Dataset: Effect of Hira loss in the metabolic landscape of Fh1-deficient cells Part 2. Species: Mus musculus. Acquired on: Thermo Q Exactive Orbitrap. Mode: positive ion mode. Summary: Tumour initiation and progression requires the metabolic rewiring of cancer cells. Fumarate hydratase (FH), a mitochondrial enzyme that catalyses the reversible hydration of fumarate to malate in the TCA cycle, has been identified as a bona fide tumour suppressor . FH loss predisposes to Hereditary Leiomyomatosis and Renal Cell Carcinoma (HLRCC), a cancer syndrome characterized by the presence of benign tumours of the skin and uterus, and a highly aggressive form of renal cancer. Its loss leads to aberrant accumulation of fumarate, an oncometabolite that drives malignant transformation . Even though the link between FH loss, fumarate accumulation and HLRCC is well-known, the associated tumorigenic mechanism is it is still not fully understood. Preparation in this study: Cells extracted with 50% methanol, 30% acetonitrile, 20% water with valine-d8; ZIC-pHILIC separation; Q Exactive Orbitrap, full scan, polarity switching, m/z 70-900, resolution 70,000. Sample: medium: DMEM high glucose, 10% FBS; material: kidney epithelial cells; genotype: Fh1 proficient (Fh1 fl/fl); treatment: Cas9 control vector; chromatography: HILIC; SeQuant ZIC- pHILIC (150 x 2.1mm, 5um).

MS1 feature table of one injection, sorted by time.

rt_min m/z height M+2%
5.32 246.124 2.1e5 -
5.32 344.034 2.0e5 -
5.32 143.073 1.7e5 -
5.32 212.180 1.5e5 -
5.32 288.225 1.5e5 -
5.32 587.307 1.4e5 -
5.32 139.073 1.3e5 -
5.34 114.091 1.2e6 -
5.34 205.105 2.7e5 -
5.34 138.055 2.6e5 -
5.36 365.207 2.2e5 -
5.36 408.209 2.1e5 -
5.36 212.065 2.0e5 -
5.36 438.166 1.6e5 -
5.36 205.128 1.5e5 -
5.36 533.095 1.2e5 -
5.36 188.098 1.2e5 -
5.40 128.071 1.3e5 -
5.40 129.102 1.2e5 -
5.43 88.076 6.3e5 -
5.45 223.108 8.6e5 -
5.45 139.050 6.6e5 -
5.45 257.124 2.0e5 -
5.45 172.133 1.3e5 -
5.45 134.081 1.2e5 -
5.47 228.098 4.1e5 -
5.47 240.142 3.6e5 -
5.47 111.067 2.7e5 -
5.47 401.195 1.7e5 -
5.47 125.107 1.3e5 -
5.49 405.201 1.5e5 -
5.49 486.281 1.3e5 -
5.51 112.051 5.9e5 -
5.51 276.119 1.4e5 -
5.55 204.134 3.5e5 -
5.55 177.054 1.4e5 -
5.57 114.091 1.2e6 -
5.57 477.163 2.9e5 -
5.57 266.075 2.3e5 -
5.57 455.180 2.1e5 -
5.57 116.107 1.2e5 -
5.59 112.051 6.6e5 -
5.59 98.984 6.0e5 -
5.59 146.980 2.5e5 -
5.61 205.118 4.1e5 -
5.64 342.202 2.3e5 -
5.64 258.108 1.8e5 -
5.64 147.076 1.5e5 -
5.64 158.118 1.2e5 -
5.66 315.158 7.0e5 -
5.66 256.165 1.7e5 -
5.68 148.097 1.5e6 -
5.68 182.048 3.9e5 -
5.68 210.134 3.0e5 -
5.68 332.185 2.5e5 -
5.68 158.081 1.7e5 -
5.68 212.178 1.2e5 -
5.70 123.055 5.6e5 -
5.72 126.136 8.5e5 -
5.72 204.087 3.6e5 -
5.74 276.196 4.3e5 -
5.74 157.170 2.6e5 -
5.74 186.076 1.5e5 -
5.76 119.090 8.1e5 -
5.78 174.992 2.0e5 -
5.81 472.232 2.1e5 -
5.81 455.167 1.6e5 -
5.83 212.084 5.1e5 -
5.83 212.128 2.0e5 -
5.83 212.011 1.4e5 -
5.85 88.076 6.1e5 -
5.85 193.134 2.1e5 -
5.85 448.081 1.7e5 -
5.87 102.128 1.3e6 -
5.87 212.106 4.4e5 -
5.87 203.139 2.9e5 -
5.87 401.247 1.6e5 -
5.87 212.181 1.5e5 -
5.87 198.112 1.3e5 -
5.87 222.097 1.2e5 -
5.91 118.098 1.8e5 -
5.93 114.091 1.2e6 -
5.93 118.081 6.6e5 -
5.93 283.126 5.3e5 -
5.93 166.072 4.4e5 -
5.93 464.249 3.6e5 -
5.93 422.184 2.9e5 -
5.93 329.174 2.8e5 -
5.93 422.238 2.4e5 -
5.93 118.079 2.0e5 -
5.93 357.202 1.7e5 -
5.93 212.125 1.2e5 -
5.95 172.116 9.6e5 -
5.95 118.051 2.9e5 -
5.95 94.065 1.5e5 -
5.97 228.123 6.9e5 -
5.97 244.079 4.9e5 -
5.97 118.073 3.9e5 -
5.97 494.214 2.0e5 -
5.97 188.054 1.8e5 -
5.97 377.195 1.7e5 -
5.97 118.103 1.5e5 -
5.97 786.599 1.5e5 -
5.97 144.102 1.3e5 -
5.99 130.086 1.5e6 -
5.99 118.082 7.6e5 -
5.99 446.084 4.0e5 -
5.99 262.148 3.3e5 -
5.99 118.080 2.8e5 -
5.99 421.200 1.6e5 -
6.02 270.148 2.2e5 -
6.02 505.221 2.2e5 -
6.02 118.095 2.1e5 -
6.02 608.384 1.6e5 -
6.02 438.379 1.3e5 -
6.02 212.127 1.3e5 -
6.02 761.586 1.3e5 -
6.04 500.296 6.8e5 -
6.04 118.092 4.3e5 -
6.04 118.099 3.5e5 -
6.04 118.093 2.2e5 -
6.04 126.142 2.0e5 -
6.04 288.150 2.0e5 -
6.04 212.109 1.7e5 -
6.04 209.069 1.5e5 -
6.04 244.118 1.2e5 -
6.06 79.021 1.0e6 -
6.06 257.074 8.0e5 -
6.06 130.159 7.5e5 -
6.06 199.069 1.3e5 -
6.06 131.090 1.3e5 -
6.08 193.095 5.7e5 -
6.08 96.081 5.3e5 -
6.08 98.984 4.8e5 -
6.08 357.221 4.2e5 -
6.08 468.162 3.7e5 -
6.08 177.087 2.9e5 -
6.08 273.048 1.8e5 -
6.08 185.128 1.3e5 -
6.10 119.083 5.5e5 -
6.10 444.087 4.6e5 -
6.10 430.254 2.9e5 -
6.10 80.049 2.3e5 -
6.10 352.171 2.1e5 -
6.10 103.125 1.5e5 -
6.10 160.116 1.4e5 -
6.12 125.130 1.1e6 -
6.12 118.083 8.9e5 -
6.12 162.050 2.0e5 -
6.14 384.179 2.2e5 -
6.14 154.086 1.4e5 -
6.14 193.159 1.2e5 -
6.16 167.163 7.1e5 -
6.16 118.121 3.2e5 -
6.16 118.071 2.3e5 -
6.16 109.076 1.8e5 -
6.16 410.184 1.8e5 -
6.16 170.083 1.2e5 -
6.16 126.175 1.2e5 -
6.18 126.141 2.8e5 -
6.18 126.140 2.2e5 -
6.18 79.125 1.8e5 -
6.18 126.122 1.2e5 -
6.18 126.150 1.2e5 -
6.20 520.311 2.9e5 -
6.22 364.268 5.6e5 -
6.22 126.132 2.8e5 -
6.22 186.124 1.9e5 -
6.22 127.133 1.7e5 -
6.22 218.113 1.4e5 -
6.25 306.181 1.5e5 -
6.25 786.599 1.4e5 -
6.25 158.081 1.3e5 -
6.27 337.224 1.2e5 -
6.27 170.086 1.2e5 -
6.27 550.708 1.2e5 -
6.27 305.159 1.2e5 -
6.29 147.076 1.3e5 -
6.29 240.170 1.2e5 -
6.31 88.076 5.2e5 -
6.31 381.180 3.9e5 -
6.31 117.068 2.6e5 -
6.31 172.096 2.1e5 -
6.31 508.346 2.0e5 -
6.31 125.071 1.9e5 -
6.31 122.071 1.3e5 -
6.33 427.154 1.3e5 -
6.33 129.138 1.2e5 -
6.35 180.159 2.1e5 -
6.35 403.162 1.2e5 -
6.37 192.074 7.2e5 -
6.37 98.984 5.5e5 -
6.37 163.053 1.4e5 -
6.39 117.068 7.3e5 -
6.39 468.389 1.4e5 -
6.39 172.133 1.3e5 -
6.41 610.183 1.5e5 -
6.43 160.097 3.3e5 -
6.43 431.197 2.3e5 -
6.43 203.139 1.6e5 -
6.48 116.084 1.6e6 -
6.48 116.058 1.3e6 -
6.48 116.061 5.9e5 -
6.48 95.060 3.2e5 -
6.48 371.122 2.4e5 -
6.48 216.066 1.7e5 -
6.48 112.087 1.5e5 -
6.48 506.347 1.5e5 -
6.50 116.064 1.2e6 -
6.50 231.134 8.5e5 -
6.50 444.068 8.1e5 -
6.50 266.076 1.8e5 -
6.50 300.201 1.8e5 -
6.52 79.021 1.1e6 -
6.52 442.071 8.5e5 -
6.52 328.162 7.5e5 -
6.52 136.112 2.3e5 -
6.52 537.165 2.0e5 -
6.52 286.176 2.0e5 -
6.52 127.086 1.7e5 -
6.52 355.186 1.6e5 -
6.54 138.053 7.6e5 -
6.54 90.091 6.1e5 -
6.54 116.047 2.8e5 -
6.54 116.046 2.4e5 -
6.54 98.060 1.9e5 -
6.54 519.299 1.9e5 -
6.54 101.071 1.8e5 -
6.56 116.080 1.0e6 -
6.56 498.281 6.6e5 -
6.56 156.102 5.8e5 -
6.56 160.034 3.5e5 -
6.56 116.090 3.4e5 -
6.56 335.985 1.8e5 -
6.58 116.058 1.5e6 -
6.58 116.055 6.6e5 -
6.58 116.087 5.3e5 -
6.58 116.053 3.4e5 -
6.58 158.100 3.2e5 -
6.58 125.107 1.5e5 -
6.60 368.166 2.3e5 -
6.62 518.296 5.7e5 -
6.62 82.053 3.1e5 -
6.62 261.121 2.9e5 -
6.62 253.116 2.5e5 -
6.62 453.046 2.1e5 -
6.62 355.205 2.0e5 -
6.62 115.076 1.6e5 -
6.64 171.109 1.2e5 -
6.66 98.984 5.5e5 -
6.66 116.081 4.6e5 -
6.66 146.092 1.6e5 -
6.68 116.037 1.3e6 -
6.68 282.119 7.6e5 -
6.68 116.094 3.0e5 -
6.68 428.239 1.5e5 -
6.68 343.186 1.3e5 -
6.71 354.202 7.7e5 -
6.71 116.050 3.2e5 -
6.71 462.233 2.5e5 -
6.71 499.284 2.2e5 -
6.71 354.284 1.9e5 -
6.71 191.128 1.9e5 -
6.71 394.352 1.5e5 -
6.73 329.154 2.4e5 -
6.73 198.185 1.5e5 -
6.75 116.060 5.6e5 -
6.75 117.077 4.7e5 -
6.75 482.405 1.4e5 -
6.77 446.065 3.2e5 -
6.77 116.038 2.9e5 -
6.77 445.072 1.6e5 -
6.77 310.151 1.4e5 -
6.77 547.073 1.4e5 -
6.77 152.128 1.3e5 -
6.79 116.077 8.2e5 -
6.79 288.203 1.8e5 -
6.79 99.055 1.6e5 -
6.79 337.983 1.6e5 -
6.79 94.065 1.3e5 -
6.79 208.154 1.2e5 -
6.81 113.107 1.8e5 -
6.81 443.075 1.4e5 -
6.81 177.054 1.3e5 -
6.83 309.148 5.6e5 -
6.83 117.091 1.8e5 -
6.85 118.122 4.8e5 -
6.85 108.081 1.5e5 -
6.85 549.070 1.3e5 -
6.85 172.133 1.2e5 -
6.87 74.096 3.3e5 -
6.87 100.112 2.0e5 -
6.90 88.076 5.6e5 -
6.90 143.081 1.2e5 -
6.96 111.066 2.6e5 -
6.96 157.170 2.4e5 -
7.00 146.081 1.3e6 -
7.00 98.984 5.6e5 -
7.00 298.097 4.1e5 -
7.00 123.055 3.5e5 -
7.02 114.091 1.2e6 -
7.02 284.099 1.2e5 -
7.04 134.081 9.3e5 -
7.04 127.087 1.6e5 -
7.08 423.183 1.1e6 6
7.11 114.091 1.2e6 -
7.11 401.195 2.3e5 -
7.11 382.200 2.1e5 -
7.11 342.202 1.9e5 -
7.11 656.252 1.9e5 -
7.15 315.158 5.9e5 -
7.17 313.176 4.1e5 -
7.19 241.154 5.8e5 -
7.19 279.159 3.1e5 -
7.19 212.068 1.4e5 -
7.19 294.032 1.2e5 -
7.19 150.112 1.2e5 -
7.21 88.076 4.9e5 -
7.21 136.062 4.0e5 -
7.21 185.128 1.3e5 -
7.23 153.139 1.8e5 -
7.25 119.049 5.0e5 -
7.25 244.129 2.8e5 -
7.25 174.033 1.4e5 -
7.27 503.123 1.7e5 -
7.27 212.013 1.4e5 -
7.29 88.076 4.9e5 -
7.29 292.035 3.2e5 -
7.29 196.080 2.8e5 -
7.29 261.121 2.1e5 -
7.29 212.072 1.2e5 -
7.31 276.196 4.4e5 -
7.31 365.207 2.5e5 -
7.31 401.247 1.6e5 -
7.31 147.076 1.6e5 -
7.31 361.222 1.4e5 -
7.33 189.123 4.1e5 -
7.33 275.103 2.5e5 -
7.33 105.074 2.0e5 -
7.33 216.066 1.7e5 -
7.36 212.118 1.5e6 -
7.36 114.091 1.2e6 -
7.36 250.051 1.1e6 -
7.36 212.103 5.6e5 -
7.36 212.078 1.9e5 -
7.36 225.123 1.4e5 -
7.38 212.064 4.7e5 -
7.38 212.124 3.1e5 -
7.38 212.131 2.4e5 -
7.38 162.091 2.1e5 -
7.38 182.102 1.9e5 -
7.38 148.042 1.8e5 -
7.38 209.069 1.8e5 -
7.38 392.287 1.3e5 -
7.40 212.061 2.2e5 -
7.40 186.076 1.3e5 -
7.42 203.053 9.9e5 -
7.42 182.071 7.6e5 -
7.42 91.054 5.0e5 -
7.42 215.094 4.5e5 -
7.42 86.060 3.7e5 -
7.42 332.005 3.2e5 -
7.42 203.103 2.7e5 -
7.42 162.105 2.5e5 -
7.42 212.009 2.4e5 -
7.42 160.097 2.2e5 -
7.42 154.086 1.3e5 -
7.42 136.081 1.2e5 -
7.44 212.106 7.9e5 -
7.44 98.984 7.2e5 -
7.44 118.065 6.7e5 -
7.44 383.217 5.5e5 -
7.44 124.087 5.0e5 -
7.44 121.065 4.8e5 -
7.44 212.081 4.3e5 -
7.44 136.062 4.0e5 -
7.44 204.087 3.9e5 -
7.44 140.011 3.9e5 -
7.44 88.112 3.0e5 -
7.44 212.012 2.5e5 -
7.44 213.121 2.3e5 -
7.44 239.149 1.4e5 -
7.44 244.079 1.3e5 -
7.44 162.133 1.2e5 -
7.44 565.361 1.2e5 -
7.46 305.159 2.1e5 -
7.46 385.137 2.1e5 -
7.46 184.073 2.0e5 -
7.46 386.146 1.7e5 -
7.46 187.096 1.3e5 -
7.46 101.071 1.3e5 -
7.46 162.076 1.2e5 -
7.48 114.091 1.2e6 -
7.48 252.997 6.4e5 -
7.48 437.133 4.0e5 -
7.48 347.170 3.6e5 -
7.48 182.056 3.3e5 -
7.48 288.253 3.1e5 -
7.48 162.119 2.9e5 -
7.48 212.181 2.4e5 -
